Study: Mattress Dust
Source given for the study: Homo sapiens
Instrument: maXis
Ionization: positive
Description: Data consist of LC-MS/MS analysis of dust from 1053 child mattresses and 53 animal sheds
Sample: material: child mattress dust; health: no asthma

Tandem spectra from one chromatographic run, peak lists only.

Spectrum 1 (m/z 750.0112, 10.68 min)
745.419,22 465.254,18 455.329,17 378.211,18 377.213,31 336.255,18 334.188,22 333.187,34 276.145,17 265.162,29 221.136,27 210.114,39 188.098,42 177.110,100 166.087,69 144.075,83 134.087,53 133.086,86

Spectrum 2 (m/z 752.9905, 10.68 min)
752.990,100 657.383,2 441.314,2 422.242,2 421.234,5 391.189,4 378.207,2 377.214,5 333.181,5 265.157,3 232.128,3 221.140,4 188.102,9 177.109,13 166.090,4 144.076,14 133.083,7 117.096,3

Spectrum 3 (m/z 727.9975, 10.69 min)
727.995,13 551.311,13 471.319,15 463.244,12 341.339,13 289.157,13 265.157,18 221.135,32 210.114,17 199.095,20 188.100,53 177.110,82 166.088,31 155.096,27 144.075,42 134.088,18 133.085,100 124.081,20

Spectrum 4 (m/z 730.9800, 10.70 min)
730.978,100 728.996,2 701.394,2 513.374,2 422.237,2 421.235,2 377.209,6 375.204,2 333.188,2 254.134,2 232.125,3 222.142,2 210.112,3 188.102,2 177.111,7 166.088,7 144.075,9 133.086,6

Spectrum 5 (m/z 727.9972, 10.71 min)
701.381,15 465.268,14 421.233,34 377.211,36 333.185,26 289.158,13 265.161,20 232.125,15 221.135,35 210.113,28 188.100,34 177.110,96 166.089,65 155.097,30 144.076,64 134.089,19 133.085,100 117.091,13

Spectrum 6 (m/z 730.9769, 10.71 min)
730.977,100 728.995,2 701.396,2 501.334,2 463.256,2 422.237,2 421.235,3 377.211,3 333.185,5 305.148,2 232.125,2 221.135,4 210.115,3 188.101,3 177.111,10 166.089,5 144.077,7 133.085,11

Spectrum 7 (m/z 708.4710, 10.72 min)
708.461,100 701.387,2 657.359,3 514.371,2 507.277,2 421.238,3 377.212,4 333.192,2 331.165,3 314.233,1 232.125,1 221.138,3 210.118,2 188.100,3 177.110,9 166.088,5 144.076,5 133.086,7

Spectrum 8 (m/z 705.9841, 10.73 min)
701.388,12 657.362,10 471.322,15 421.242,18 419.223,10 377.212,32 375.197,13 336.253,9 333.184,18 232.128,16 221.136,34 210.113,22 188.102,25 177.111,72 166.087,40 144.076,57 133.085,100 117.090,11

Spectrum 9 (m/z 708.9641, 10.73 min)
708.963,100 705.967,1 701.385,1 558.440,1 465.269,1 457.309,1 427.300,2 421.234,2 413.288,1 377.216,3 333.185,2 221.139,2 210.113,3 188.101,4 177.110,5 166.088,4 144.075,5 133.085,5

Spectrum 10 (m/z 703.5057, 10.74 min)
701.396,11 557.430,11 421.238,25 419.218,14 377.211,24 375.193,11 333.184,23 254.143,13 221.135,48 188.100,18 177.111,96 166.089,42 155.100,20 144.075,56 134.088,14 133.085,100 124.081,16 117.091,11

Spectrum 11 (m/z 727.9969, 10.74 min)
701.374,22 465.262,23 421.237,32 377.214,27 333.180,27 232.127,37 221.133,43 188.101,28 177.109,39 166.089,64 144.075,85 134.090,25 133.086,100

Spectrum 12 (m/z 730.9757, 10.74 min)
730.977,100 686.458,8 419.222,10 188.100,8 177.108,10 166.088,10 144.077,12 133.087,14

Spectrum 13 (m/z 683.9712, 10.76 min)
463.248,13 421.238,22 419.225,14 377.211,42 333.184,28 289.161,20 232.128,28 221.135,31 210.115,26 188.101,51 178.113,14 177.110,91 166.089,59 155.097,14 144.075,80 134.089,15 133.086,100 117.091,18

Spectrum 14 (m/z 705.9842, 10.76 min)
705.979,24 683.375,14 421.236,26 419.220,15 377.212,37 333.184,23 289.160,13 221.136,37 188.103,21 177.110,85 175.094,16 166.089,55 155.098,21 146.095,16 144.076,60 134.091,20 133.086,100 124.080,19

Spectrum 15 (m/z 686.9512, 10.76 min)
686.950,100 657.368,2 499.362,1 471.323,2 463.253,1 421.241,3 419.227,1 377.212,4 333.188,3 289.160,1 232.124,1 221.136,2 210.113,2 188.100,3 177.111,7 166.088,5 144.075,6 133.085,9

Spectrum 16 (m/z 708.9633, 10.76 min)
708.965,100 701.377,3 435.224,4 421.237,4 377.217,5 341.334,2 188.105,4 177.110,10 166.089,3 144.077,13 133.085,8

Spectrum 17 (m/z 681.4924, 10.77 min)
421.238,21 419.225,14 377.213,32 358.267,12 333.186,21 265.160,13 232.126,21 221.135,31 210.114,32 199.123,17 188.101,33 177.111,80 175.093,14 166.088,61 155.098,14 144.075,57 133.086,100 117.091,14

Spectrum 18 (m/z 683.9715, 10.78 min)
657.367,19 513.381,9 421.235,22 419.227,17 377.211,36 333.186,27 221.136,34 210.110,19 188.100,34 177.110,100 175.097,9 166.088,60 155.097,13 144.077,68 134.090,12 133.086,98 117.090,13 102.069,10

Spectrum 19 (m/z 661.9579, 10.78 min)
658.372,12 463.247,12 457.311,12 421.240,28 377.212,37 333.185,22 289.156,14 221.136,20 210.113,28 199.092,13 188.100,44 178.114,15 177.111,100 166.088,55 155.095,15 144.076,60 133.085,92 117.091,13

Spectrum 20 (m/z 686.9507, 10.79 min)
686.950,100 657.350,2 501.335,2 499.363,2 421.234,3 419.228,2 377.212,4 333.190,4 289.163,2 254.142,2 232.128,2 210.114,4 188.099,2 178.116,2 177.111,11 166.089,6 144.075,9 133.085,10

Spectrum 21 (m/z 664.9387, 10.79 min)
664.937,100 657.367,2 613.348,1 507.269,1 501.335,1 455.335,1 421.238,2 419.224,1 377.211,3 333.186,2 254.136,1 221.136,2 210.113,2 188.101,4 177.112,4 166.088,5 144.076,6 133.085,5

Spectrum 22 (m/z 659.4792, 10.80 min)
657.369,12 457.307,11 421.237,15 377.211,32 333.186,22 265.161,18 221.135,35 210.110,15 188.101,37 177.111,90 166.088,40 155.098,17 144.075,79 133.085,100 131.067,11 124.080,18 117.090,15 102.069,12

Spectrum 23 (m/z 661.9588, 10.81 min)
659.471,22 465.267,15 463.253,16 421.239,29 378.214,13 377.212,43 375.196,12 333.186,31 265.163,18 243.117,12 232.128,20 221.137,40 210.113,33 188.101,45 177.110,100 166.088,74 144.075,64 133.085,100

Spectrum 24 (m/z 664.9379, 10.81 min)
664.937,100 658.376,1 657.364,2 613.325,1 569.303,1 471.341,1 421.240,3 378.212,1 377.213,3 333.184,3 289.162,2 265.164,1 232.130,1 188.099,4 177.112,6 166.088,4 144.076,6 133.085,7

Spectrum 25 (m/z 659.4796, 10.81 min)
657.365,14 483.362,10 471.324,13 421.238,25 377.211,16 333.184,28 265.163,13 221.136,31 199.121,10 188.101,26 177.110,85 175.094,13 166.089,38 161.112,10 146.094,10 144.076,49 133.085,100 117.093,11

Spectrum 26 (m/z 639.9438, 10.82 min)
543.384,14 421.240,25 419.225,17 377.213,43 333.186,21 331.170,22 289.161,17 265.158,19 254.138,16 221.136,24 210.117,16 188.101,42 177.110,80 166.088,44 146.094,14 144.076,64 133.086,100 124.079,18

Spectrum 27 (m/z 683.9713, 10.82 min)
642.925,73 642.419,59 421.240,32 377.210,49 341.338,25 232.123,25 221.139,40 210.112,27 177.110,100 166.092,48 144.078,85 133.085,43

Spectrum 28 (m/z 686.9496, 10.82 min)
686.952,100 643.432,8 642.923,10 642.418,26 377.211,7 221.138,10 188.104,11 166.088,12 144.076,13 133.086,10

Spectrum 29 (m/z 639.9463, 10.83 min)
613.340,15 569.307,13 543.383,12 427.303,12 421.241,29 377.211,46 375.201,13 333.186,27 221.134,28 210.115,18 188.101,27 177.111,78 166.088,57 155.097,14 144.076,73 134.090,13 133.085,100 102.068,13

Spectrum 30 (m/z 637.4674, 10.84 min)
613.342,11 463.244,10 421.238,15 419.220,13 377.212,21 333.184,20 265.162,9 232.128,9 221.136,23 210.115,13 188.101,33 177.111,69 166.088,38 155.098,9 144.075,40 133.086,100 124.080,9 102.067,9
